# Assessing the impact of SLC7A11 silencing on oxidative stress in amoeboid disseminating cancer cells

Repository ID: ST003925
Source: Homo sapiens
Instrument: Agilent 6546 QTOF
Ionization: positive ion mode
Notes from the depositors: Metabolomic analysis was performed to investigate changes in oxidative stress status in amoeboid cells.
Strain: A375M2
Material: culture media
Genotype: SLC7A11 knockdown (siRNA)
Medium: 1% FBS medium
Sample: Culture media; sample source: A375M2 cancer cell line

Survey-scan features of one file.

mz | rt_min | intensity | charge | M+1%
211.421 | 10.11 | 1.1e4 | - | -
193.132 | 10.11 | 1.0e4 | - | -
215.137 | 10.11 | 9.1e3 | - | -
1021.282 | 10.11 | 9.1e3 | - | -
867.308 | 10.11 | 8.8e3 | - | -
780.269 | 10.11 | 8.6e3 | - | -
110.095 | 10.11 | 8.4e3 | - | -
1049.277 | 10.11 | 8.1e3 | - | -
595.205 | 10.11 | 7.8e3 | - | -
1052.377 | 10.11 | 7.4e3 | - | -
521.036 | 10.11 | 6.7e3 | - | -
126.061 | 10.12 | 3.7e4 | - | -
857.352 | 10.12 | 3.1e4 | 1 | 45
1113.479 | 10.12 | 1.5e4 | - | -
190.178 | 10.12 | 1.3e4 | - | -
142.157 | 10.12 | 1.1e4 | - | -
647.018 | 10.12 | 1.1e4 | - | -
1130.458 | 10.12 | 1.0e4 | 1 | 46
454.125 | 10.12 | 7.6e3 | - | -
477.061 | 10.12 | 7.5e3 | - | -
814.828 | 10.14 | 1.7e4 | 2 | 92
490.170 | 10.14 | 1.3e4 | - | -
803.836 | 10.14 | 1.1e4 | 2 | 83
822.811 | 10.14 | 8.6e3 | 2 | 86
363.080 | 10.14 | 7.7e3 | - | -
666.388 | 10.14 | 7.3e3 | - | -
404.145 | 10.16 | 9.4e3 | - | -
274.104 | 10.16 | 7.8e3 | - | -
613.334 | 10.17 | 4.1e4 | 1 | 31
118.919 | 10.17 | 3.9e4 | - | -
426.126 | 10.17 | 1.9e4 | 1 | 32
533.212 | 10.17 | 1.6e4 | 1 | 33
180.061 | 10.17 | 1.5e4 | - | -
267.075 | 10.17 | 1.5e4 | - | -
175.032 | 10.17 | 1.4e4 | - | -
125.026 | 10.17 | 1.2e4 | - | -
382.924 | 10.17 | 1.0e4 | - | -
583.287 | 10.17 | 7.7e3 | - | -
114.036 | 10.19 | 5.1e4 | - | -
202.082 | 10.19 | 2.9e4 | - | -
217.061 | 10.19 | 2.6e4 | - | -
180.035 | 10.19 | 1.6e4 | - | -
432.091 | 10.19 | 1.4e4 | - | -
643.102 | 10.19 | 1.4e4 | 1 | 33
130.048 | 10.19 | 9.1e3 | - | -
367.063 | 10.19 | 7.6e3 | - | -
476.114 | 10.21 | 2.9e4 | 1 | 20
352.060 | 10.21 | 2.2e4 | - | -
401.572 | 10.21 | 1.9e4 | 2 | 38
180.100 | 10.21 | 1.9e4 | - | -
808.152 | 10.21 | 1.5e4 | 1 | 31
763.188 | 10.21 | 1.4e4 | - | -
575.123 | 10.21 | 1.3e4 | - | -
302.063 | 10.21 | 1.2e4 | - | -
593.173 | 10.21 | 1.2e4 | - | -
806.203 | 10.21 | 1.0e4 | 1 | 37
116.069 | 10.21 | 8.8e3 | - | -
824.117 | 10.21 | 7.7e3 | 1 | 57
627.126 | 10.21 | 7.1e3 | - | -
802.137 | 10.22 | 3.5e4 | 1 | 38
978.098 | 10.22 | 2.8e4 | 1 | 39
113.022 | 10.22 | 2.1e4 | - | -
962.130 | 10.22 | 1.3e4 | 1 | 43
1000.078 | 10.22 | 1.0e4 | 1 | 47
409.177 | 10.22 | 1.0e4 | - | -
984.110 | 10.22 | 8.1e3 | 1 | 42
1016.044 | 10.22 | 7.2e3 | 1 | 49
336.119 | 10.22 | 6.8e3 | - | -
809.151 | 10.22 | 6.5e3 | 1 | 71
170.107 | 10.24 | 2.1e4 | - | -
341.098 | 10.24 | 1.9e4 | - | -
813.376 | 10.24 | 1.7e4 | 1 | 56
211.386 | 10.24 | 1.4e4 | - | -
845.320 | 10.24 | 1.3e4 | - | -
249.088 | 10.24 | 1.1e4 | - | -
156.091 | 10.24 | 1.1e4 | - | -
1071.262 | 10.24 | 1.0e4 | - | -
1123.442 | 10.24 | 1.0e4 | - | -
211.420 | 10.24 | 9.8e3 | - | -
211.456 | 10.24 | 9.5e3 | - | -
184.095 | 10.24 | 8.5e3 | - | -
713.207 | 10.24 | 7.8e3 | 1 | 60
102.054 | 10.24 | 7.4e3 | - | -
559.239 | 10.24 | 7.0e3 | - | -
494.037 | 10.24 | 6.7e3 | - | -
425.049 | 10.24 | 6.7e3 | - | -
589.187 | 10.24 | 6.6e3 | - | -
124.038 | 10.24 | 6.5e3 | - | -
941.104 | 10.24 | 6.4e3 | - | -
557.243 | 10.26 | 4.7e4 | - | -
727.195 | 10.26 | 4.6e4 | 1 | 33
857.353 | 10.26 | 4.3e4 | 1 | 39
1129.457 | 10.26 | 3.2e4 | - | -
749.175 | 10.26 | 2.8e4 | 1 | 37
325.121 | 10.26 | 2.3e4 | 1 | 30
114.054 | 10.26 | 2.1e4 | - | -
1113.480 | 10.26 | 1.9e4 | 1 | 80
455.078 | 10.26 | 1.8e4 | 1 | 40
176.066 | 10.26 | 1.7e4 | - | -
647.017 | 10.26 | 1.6e4 | - | -
515.019 | 10.26 | 1.5e4 | - | -
765.142 | 10.26 | 1.5e4 | - | -
100.038 | 10.26 | 1.5e4 | - | -
509.002 | 10.26 | 1.4e4 | - | -
793.139 | 10.26 | 1.2e4 | 1 | 36
867.309 | 10.26 | 1.1e4 | - | -
100.074 | 10.26 | 9.6e3 | - | -
668.997 | 10.26 | 9.5e3 | - | -
213.178 | 10.26 | 8.5e3 | - | -
141.137 | 10.26 | 8.3e3 | - | -
1135.473 | 10.26 | 7.6e3 | - | -
509.212 | 10.26 | 7.6e3 | - | -
1043.262 | 10.26 | 7.2e3 | - | -
110.974 | 10.27 | 1.6e4 | - | -
322.173 | 10.29 | 7.1e3 | - | -
657.360 | 10.31 | 4.8e4 | 1 | 35
175.032 | 10.31 | 2.0e4 | - | -
503.187 | 10.31 | 1.4e4 | - | -
267.117 | 10.31 | 9.3e3 | - | -
223.092 | 10.31 | 9.2e3 | - | -
713.411 | 10.31 | 6.6e3 | - | -
652.403 | 10.31 | 6.5e3 | - | -
300.131 | 10.32 | 4.0e4 | - | -
328.126 | 10.32 | 3.5e4 | 1 | 18
217.062 | 10.32 | 1.9e4 | - | -
431.097 | 10.32 | 1.9e4 | - | -
527.121 | 10.32 | 1.7e4 | 1 | 31
180.061 | 10.32 | 1.5e4 | - | -
130.085 | 10.32 | 1.4e4 | - | -
203.079 | 10.32 | 1.4e4 | - | -
198.939 | 10.32 | 1.2e4 | - | -
202.030 | 10.32 | 9.9e3 | - | -
158.080 | 10.32 | 9.3e3 | - | -
231.041 | 10.32 | 9.1e3 | - | -
390.100 | 10.32 | 9.1e3 | - | -
158.058 | 10.32 | 8.8e3 | - | -
226.053 | 10.32 | 8.1e3 | - | -
126.935 | 10.32 | 7.6e3 | - | -
249.155 | 10.32 | 7.4e3 | - | -
340.175 | 10.32 | 6.9e3 | - | -
158.959 | 10.34 | 3.9e4 | - | -
116.940 | 10.34 | 2.4e4 | - | -
390.878 | 10.34 | 2.2e4 | - | -
176.969 | 10.34 | 2.0e4 | - | -
432.091 | 10.34 | 1.5e4 | - | -
428.825 | 10.34 | 1.4e4 | - | -
534.116 | 10.34 | 1.4e4 | 1 | 33
220.040 | 10.34 | 1.4e4 | - | -
453.339 | 10.34 | 1.1e4 | - | -
491.295 | 10.34 | 9.4e3 | - | -
130.048 | 10.34 | 8.2e3 | - | -
148.074 | 10.34 | 7.7e3 | - | -
218.887 | 10.34 | 7.5e3 | - | -
103.053 | 10.34 | 7.1e3 | - | -
122.026 | 10.34 | 6.7e3 | - | -
236.897 | 10.36 | 3.3e4 | - | -
298.867 | 10.36 | 1.4e4 | - | -
242.031 | 10.36 | 1.3e4 | - | -
382.599 | 10.36 | 1.0e4 | 2 | 50
1032.971 | 10.36 | 8.4e3 | 2 | 100
1033.486 | 10.36 | 7.3e3 | - | -
102.924 | 10.37 | 2.1e4 | - | -
386.188 | 10.37 | 1.8e4 | 1 | 23
218.937 | 10.37 | 1.2e4 | - | -
214.926 | 10.37 | 1.1e4 | - | -
746.179 | 10.37 | 1.1e4 | 1 | 48
412.084 | 10.37 | 1.0e4 | - | -
196.915 | 10.37 | 9.2e3 | - | -
117.930 | 10.37 | 8.5e3 | - | -
282.890 | 10.37 | 6.7e3 | - | -
258.879 | 10.39 | 6.6e3 | - | -
824.214 | 10.41 | 4.6e4 | 1 | 36
587.146 | 10.41 | 9.3e3 | 1 | 42
361.077 | 10.41 | 8.1e3 | - | -
109.942 | 10.41 | 6.9e3 | - | -
277.151 | 10.41 | 6.8e3 | - | -
701.386 | 10.42 | 2.7e4 | 1 | 38
490.119 | 10.42 | 2.7e4 | 1 | 24
362.187 | 10.42 | 2.4e4 | 2 | 32
665.181 | 10.42 | 1.8e4 | 1 | 35
295.112 | 10.42 | 1.5e4 | - | -
846.195 | 10.42 | 1.4e4 | 1 | 38
246.932 | 10.42 | 1.0e4 | - | -
323.156 | 10.42 | 1.0e4 | - | -
878.325 | 10.42 | 7.9e3 | 2 | 73
870.343 | 10.42 | 7.2e3 | 2 | 86
302.889 | 10.42 | 7.0e3 | - | -
260.182 | 10.44 | 1.3e4 | - | -
345.139 | 10.44 | 1.3e4 | - | -
353.153 | 10.47 | 7.6e3 | - | -
470.183 | 10.49 | 1.5e4 | - | -
412.858 | 10.49 | 1.1e4 | - | -
440.171 | 10.49 | 6.6e3 | - | -
382.924 | 10.52 | 2.4e4 | - | -
384.200 | 10.52 | 1.4e4 | 2 | 39
125.026 | 10.52 | 1.2e4 | - | -
252.862 | 10.52 | 1.0e4 | - | -
180.928 | 10.52 | 1.0e4 | - | -
479.120 | 10.52 | 9.5e3 | - | -
233.080 | 10.52 | 7.6e3 | - | -
